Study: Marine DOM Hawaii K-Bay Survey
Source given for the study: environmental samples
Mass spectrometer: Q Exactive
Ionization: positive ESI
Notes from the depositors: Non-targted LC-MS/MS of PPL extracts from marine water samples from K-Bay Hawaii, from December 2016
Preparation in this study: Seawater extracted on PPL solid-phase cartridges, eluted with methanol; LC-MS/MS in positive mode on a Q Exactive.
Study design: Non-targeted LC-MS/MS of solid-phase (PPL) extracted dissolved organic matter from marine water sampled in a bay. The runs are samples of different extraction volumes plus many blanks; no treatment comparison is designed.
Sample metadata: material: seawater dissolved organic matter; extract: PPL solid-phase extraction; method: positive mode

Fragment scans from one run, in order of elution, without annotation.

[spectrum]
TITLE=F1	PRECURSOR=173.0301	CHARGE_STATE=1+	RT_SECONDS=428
peak_mz  Rel. Int. [%]
97.0076  3
99.0033  12
100.1121  3
122.0192  59
132.0036  17
150.0142  100
151.0179  5
173.0307  2

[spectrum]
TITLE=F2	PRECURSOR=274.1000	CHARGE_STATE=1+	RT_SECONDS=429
peak_mz  Rel. Int. [%]
84.9598  15
102.9702  4
115.0702  2
136.0758  15
152.0705  5
166.9952  100
167.9953  4
168.9744  13
173.0059  23
174.0676  2
182.9901  92
183.9909  5
203.2576  2
204.9321  4
208.9551  3
210.9505  49
228.9610  26
232.9274  12
246.9431  9
250.9386  11
251.0889  74
252.0910  12
256.9636  3

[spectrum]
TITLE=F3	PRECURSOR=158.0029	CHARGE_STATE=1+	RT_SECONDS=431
peak_mz  Rel. Int. [%]
78.9972  7
97.0076  41
106.9920  37
125.0025  100
125.9609  2
128.9507  7
135.9453  3
146.9613  6
148.0185  3
153.9559  3

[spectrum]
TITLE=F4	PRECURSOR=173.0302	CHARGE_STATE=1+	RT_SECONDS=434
peak_mz  Rel. Int. [%]
97.0078  3
99.0034  11
122.0193  57
132.0037  17
150.0143  100
151.0179  4
173.0303  3

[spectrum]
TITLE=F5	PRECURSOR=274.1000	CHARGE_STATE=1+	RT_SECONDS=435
peak_mz  Rel. Int. [%]
79.0243  4
80.1121  4
84.9599  35
90.9766  4
102.8965  4
166.9952  96
168.9745  8
173.0055  22
182.9904  79
183.9892  4
192.9388  4
204.9332  10
208.9547  7
210.9510  100
212.8822  4
224.9259  6
228.9620  63
232.9287  29
246.9438  21
250.9396  17
251.0891  70
252.0915  7
257.1179  5

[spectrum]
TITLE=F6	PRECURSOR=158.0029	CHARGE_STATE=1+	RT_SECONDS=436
peak_mz  Rel. Int. [%]
78.9973  7
90.9767  2
97.0077  40
106.9920  38
125.0026  100
128.9507  6
135.9454  4
146.9613  6
148.0185  3
153.9561  3

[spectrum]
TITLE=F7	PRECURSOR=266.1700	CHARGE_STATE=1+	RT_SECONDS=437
peak_mz  Rel. Int. [%]
87.0443  39
90.9769  6
114.1133  5
123.0807  9
175.0009  13
210.2594  6
220.9060  11
249.1491  14
266.1722  100

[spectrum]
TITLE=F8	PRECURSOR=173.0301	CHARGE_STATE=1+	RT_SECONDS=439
peak_mz  Rel. Int. [%]
97.0077  3
99.0033  12
100.1122  2
122.0193  61
132.0036  18
150.0143  100
151.0182  4
173.0302  3

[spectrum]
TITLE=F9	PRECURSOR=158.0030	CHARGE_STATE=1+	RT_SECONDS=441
peak_mz  Rel. Int. [%]
78.9973  7
90.9768  2
97.0077  39
106.9920  36
125.0026  100
125.9610  2
128.9508  7
135.9454  3
146.9614  6
148.0186  3
153.9560  3

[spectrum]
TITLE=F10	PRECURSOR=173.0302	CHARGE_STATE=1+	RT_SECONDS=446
peak_mz  Rel. Int. [%]
97.0077  3
99.0033  12
100.1121  2
122.0193  61
132.0036  17
150.0143  100
151.0183  5
173.0300  4

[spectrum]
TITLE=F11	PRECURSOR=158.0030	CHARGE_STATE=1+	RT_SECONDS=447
peak_mz  Rel. Int. [%]
78.9973  7
97.0077  39
106.9920  35
125.0026  100
128.9508  7
135.9453  3
146.9614  6
148.0185  3
153.9559  3

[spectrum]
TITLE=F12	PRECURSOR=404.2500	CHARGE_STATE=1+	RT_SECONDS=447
peak_mz  Rel. Int. [%]
95.0857  2
206.1538  4
344.7599  3
360.2645  21
361.2682  3
369.1662  4
404.2549  100

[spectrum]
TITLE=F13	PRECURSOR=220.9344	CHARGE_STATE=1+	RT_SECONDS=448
peak_mz  Rel. Int. [%]
90.9768  63
91.0543  9
119.0492  28
135.0440  9
149.1325  4
156.9745  7
163.0390  17
163.0755  6
174.9850  100
175.9848  7
178.1226  32
179.9902  5
198.0008  43
199.0022  4

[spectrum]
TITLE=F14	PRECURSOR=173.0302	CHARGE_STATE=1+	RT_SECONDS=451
peak_mz  Rel. Int. [%]
97.0079  2
99.0034  11
100.1121  2
122.0193  62
132.0036  17
150.0143  100
151.0183  5
173.0302  4

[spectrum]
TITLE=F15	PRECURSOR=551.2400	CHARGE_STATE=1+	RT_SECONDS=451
peak_mz  Rel. Int. [%]
84.0479  3
136.1124  29
150.0909  4
234.1495  14
419.2724  4
492.2040  4
497.2563  13
533.2344  37
534.2361  16
551.2441  100

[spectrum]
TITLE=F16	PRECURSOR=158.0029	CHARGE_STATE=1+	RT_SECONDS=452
peak_mz  Rel. Int. [%]
78.9972  7
90.9768  2
97.0077  40
106.9920  37
125.0026  100
128.9508  7
135.9453  4
146.9614  6
148.0185  4
153.9561  3

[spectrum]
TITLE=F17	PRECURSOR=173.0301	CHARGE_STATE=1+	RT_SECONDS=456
peak_mz  Rel. Int. [%]
97.0078  3
99.0033  12
104.0086  2
122.0193  60
132.0036  17
150.0143  100
151.0179  5
173.0305  3

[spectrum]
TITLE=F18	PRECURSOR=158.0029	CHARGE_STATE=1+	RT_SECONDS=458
peak_mz  Rel. Int. [%]
78.9972  8
90.9768  3
97.0077  41
106.9920  37
125.0026  100
125.9609  2
128.9508  7
130.0078  2
135.9454  4
146.9614  6
148.0186  4
153.9560  3

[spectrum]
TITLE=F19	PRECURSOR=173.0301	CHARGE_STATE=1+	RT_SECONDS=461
peak_mz  Rel. Int. [%]
97.0077  2
99.0033  12
100.1121  2
122.0193  62
132.0036  17
150.0143  100
151.0181  5
173.0302  3

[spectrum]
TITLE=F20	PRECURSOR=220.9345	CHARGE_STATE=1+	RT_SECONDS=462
peak_mz  Rel. Int. [%]
90.9767  68
91.0542  10
119.0491  29
135.0442  9
156.9746  5
163.0388  17
163.0754  8
174.9850  100
175.9847  7
178.1229  33
181.1221  4
198.0009  47
199.0014  5

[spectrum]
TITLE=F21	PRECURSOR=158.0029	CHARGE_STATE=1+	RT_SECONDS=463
peak_mz  Rel. Int. [%]
78.9973  7
90.9768  2
97.0077  38
106.9920  34
125.0026  100
128.9508  7
130.0081  2
135.9454  3
146.9615  6
148.0186  3
153.9561  3

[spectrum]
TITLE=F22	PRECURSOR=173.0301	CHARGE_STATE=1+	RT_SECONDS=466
peak_mz  Rel. Int. [%]
97.0077  2
99.0033  11
100.1122  2
122.0193  59
132.0036  18
150.0143  100
151.0180  5
173.0304  3

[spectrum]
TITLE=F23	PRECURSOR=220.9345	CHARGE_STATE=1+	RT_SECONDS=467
peak_mz  Rel. Int. [%]
90.9768  76
91.0542  6
119.0492  30
135.0439  10
156.9745  8
163.0392  22
163.0751  5
174.9850  100
175.9845  7
178.1226  35
179.9900  4
181.1225  8
198.0011  50
199.0007  2

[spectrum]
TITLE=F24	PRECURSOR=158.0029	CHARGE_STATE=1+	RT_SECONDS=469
peak_mz  Rel. Int. [%]
78.9972  7
90.9768  2
97.0077  41
106.9920  38
125.0026  100
128.9507  7
135.9453  4
146.9613  5
148.0186  3
153.9558  3

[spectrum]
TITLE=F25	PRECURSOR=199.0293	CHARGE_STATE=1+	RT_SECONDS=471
peak_mz  Rel. Int. [%]
78.9971  4
88.9685  4
97.0077  15
100.0757  2
106.9920  39
125.0026  100
125.9612  3
128.9508  24
135.9454  9
146.9614  23
148.0186  3
153.9560  7
158.0030  44
158.9615  10
159.0065  2
176.0135  31
176.9722  4

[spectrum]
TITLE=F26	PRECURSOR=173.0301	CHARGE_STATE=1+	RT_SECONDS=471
peak_mz  Rel. Int. [%]
97.0077  3
99.0033  11
122.0193  59
132.0036  17
150.0143  100
151.0181  4
173.0303  3

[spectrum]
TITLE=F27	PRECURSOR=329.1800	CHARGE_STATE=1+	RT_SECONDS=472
peak_mz  Rel. Int. [%]
90.9767  65
97.0250  6
123.1465  7
124.0870  73
165.1136  51
166.0982  9
207.1240  100
220.9347  53
220.9914  7
225.8578  8
311.1653  8

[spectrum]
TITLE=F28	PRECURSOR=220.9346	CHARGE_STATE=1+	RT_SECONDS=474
peak_mz  Rel. Int. [%]
90.9767  75
91.0543  8
119.0493  27
135.0437  9
156.9746  5
163.0392  20
163.0750  6
174.9851  100
175.9844  6
178.1228  30
179.9904  4
181.1223  18
198.0008  45
199.0013  4

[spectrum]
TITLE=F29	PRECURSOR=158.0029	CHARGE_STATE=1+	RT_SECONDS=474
peak_mz  Rel. Int. [%]
78.9973  7
90.9768  2
97.0077  40
106.9921  36
125.0026  100
128.9508  6
135.9455  3
146.9614  5
148.0187  3
153.9561  3

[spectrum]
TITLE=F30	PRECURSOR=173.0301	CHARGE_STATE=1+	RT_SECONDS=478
peak_mz  Rel. Int. [%]
97.0077  3
99.0033  12
122.0193  59
132.0036  17
150.0143  100
151.0182  5
173.0302  2

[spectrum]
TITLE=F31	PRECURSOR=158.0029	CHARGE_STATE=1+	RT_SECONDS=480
peak_mz  Rel. Int. [%]
78.9972  7
90.9767  3
97.0077  40
102.0914  8
106.9920  35
125.0025  100
128.9507  7
135.9453  4
146.9613  6
148.0185  3
153.9560  3

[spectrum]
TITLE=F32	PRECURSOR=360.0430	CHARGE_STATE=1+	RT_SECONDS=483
peak_mz  Rel. Int. [%]
81.0187  38
90.9767  4
94.0264  52
95.0342  6
108.0420  33
127.0250  4
133.9610  3
136.0370  21
150.0892  4
151.0971  33
164.1050  11
166.0836  11
179.0917  6
190.1200  18
204.1355  11
205.1439  15
220.1305  3
233.1386  100
234.1414  19
283.1317  3

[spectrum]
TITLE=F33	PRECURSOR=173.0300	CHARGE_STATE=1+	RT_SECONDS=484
peak_mz  Rel. Int. [%]
97.0075  2
99.0033  11
122.0193  59
132.0036  18
150.0143  100
151.0183  4
173.0299  3

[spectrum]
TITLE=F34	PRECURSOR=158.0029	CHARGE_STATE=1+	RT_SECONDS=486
peak_mz  Rel. Int. [%]
78.9972  7
90.9767  2
97.0077  41
102.0914  9
106.9920  36
125.0026  100
128.9507  6
135.9454  3
146.9613  6
148.0185  4
153.9558  3

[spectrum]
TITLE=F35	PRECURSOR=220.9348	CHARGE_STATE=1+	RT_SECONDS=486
peak_mz  Rel. Int. [%]
90.9767  77
91.0543  9
119.0492  31
135.0443  8
156.9745  5
163.0391  18
163.0752  7
174.9851  100
175.9847  8
178.1227  30
179.9908  6
198.0010  41
199.0013  2

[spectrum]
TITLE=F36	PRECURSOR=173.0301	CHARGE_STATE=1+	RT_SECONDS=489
peak_mz  Rel. Int. [%]
97.0076  3
99.0033  12
100.1121  2
104.0084  2
122.0192  58
123.0226  2
132.0036  17
150.0142  100
151.0182  4
173.0300  4

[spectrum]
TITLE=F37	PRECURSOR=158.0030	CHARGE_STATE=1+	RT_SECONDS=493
peak_mz  Rel. Int. [%]
78.9973  7
90.9768  2
97.0077  40
102.0914  7
106.9920  36
125.0026  100
128.9507  6
135.9453  3
146.9613  6
148.0185  3
153.9559  3

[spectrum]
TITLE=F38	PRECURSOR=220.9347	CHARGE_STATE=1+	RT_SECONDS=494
peak_mz  Rel. Int. [%]
90.9767  68
91.0543  9
119.0492  28
135.0438  8
156.9744  5
163.0391  20
163.0754  6
174.9850  100
175.9845  7
178.1227  29
179.9900  2
198.0009  44

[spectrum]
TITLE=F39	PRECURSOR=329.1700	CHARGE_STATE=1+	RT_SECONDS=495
peak_mz  Rel. Int. [%]
80.9480  3
90.9769  32
124.0872  32
148.0875  8
155.0228  3
165.1132  26
166.0982  5
207.1245  50
220.9349  19
222.9046  4
237.9082  5
263.8745  3
265.9008  5
288.9205  3
329.1726  100

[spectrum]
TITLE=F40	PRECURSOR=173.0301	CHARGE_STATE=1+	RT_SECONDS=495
peak_mz  Rel. Int. [%]
97.0077  2
99.0033  11
100.1121  2
122.0193  59
132.0036  18
150.0143  100
151.0180  4
173.0302  3
